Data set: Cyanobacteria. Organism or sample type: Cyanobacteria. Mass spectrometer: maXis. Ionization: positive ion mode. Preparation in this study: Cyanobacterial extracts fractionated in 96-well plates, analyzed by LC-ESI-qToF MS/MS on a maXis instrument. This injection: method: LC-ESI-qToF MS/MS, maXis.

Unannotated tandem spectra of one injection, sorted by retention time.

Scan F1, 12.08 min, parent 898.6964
<mz>540.243 539.236 541.250 894.560 520.246 895.556 349.199 606.273 542.244 547.263</mz>
<rel>100 39 31 30 26 25 20 17 15 14</rel>

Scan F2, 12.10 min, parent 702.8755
<mz>430.914 226.950 158.961 699.454 700.450 362.925 566.883 431.924 498.900 294.935</mz>
<rel>100 84 53 41 37 35 26 22 18 16</rel>

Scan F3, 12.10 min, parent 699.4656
<mz>226.953 430.913 362.923 158.963 566.884 498.898 669.458 332.183 188.119 211.145</mz>
<rel>100 88 70 62 39 37 20 19 18 18</rel>

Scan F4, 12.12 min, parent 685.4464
<mz>226.951 683.583 683.479 158.963 683.523 227.102 281.136 682.433 360.272 369.293</mz>
<rel>100 91 66 59 54 46 46 46 46 46</rel>

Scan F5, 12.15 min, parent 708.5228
<mz>495.262 551.328 663.448 496.271 664.446 552.336 607.384 497.269 226.954 439.200</mz>
<rel>100 50 39 34 26 17 13 13 12 12</rel>

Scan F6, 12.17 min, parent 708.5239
<mz>663.455 708.515 664.461 495.270 551.331 439.204 607.393 665.457 496.270 552.336</mz>
<rel>100 96 49 34 21 16 13 13 11 9</rel>

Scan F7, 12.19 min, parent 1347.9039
<mz>685.436 686.442 687.447 1347.891 226.958 566.895 687.121 437.157 446.894 362.923</mz>
<rel>100 36 22 13 8 5 5 5 5 5</rel>

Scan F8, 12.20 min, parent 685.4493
<mz>685.438 685.323</mz>
<rel>100 1</rel>

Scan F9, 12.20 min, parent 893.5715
<mz>539.242 540.247 235.132 226.954 615.260 583.232 616.258 349.195 541.247 570.261</mz>
<rel>100 54 12 9 9 6 6 5 5 5</rel>

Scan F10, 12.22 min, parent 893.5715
<mz>539.239 540.243 615.258 226.951 235.131 349.194 616.268 541.251 571.268 570.265</mz>
<rel>100 39 10 7 7 7 6 5 5 4</rel>

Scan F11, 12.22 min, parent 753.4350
<mz>685.436 686.436 709.373 711.387 710.376 712.386 687.443 158.964 751.518 749.552</mz>
<rel>100 59 35 29 22 21 11 11 10 9</rel>

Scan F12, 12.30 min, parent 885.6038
<mz>885.593 607.291 547.268 606.287 608.294 548.272 609.297 549.268 533.255 592.255</mz>
<rel>100 38 15 14 13 6 4 3 2 2</rel>
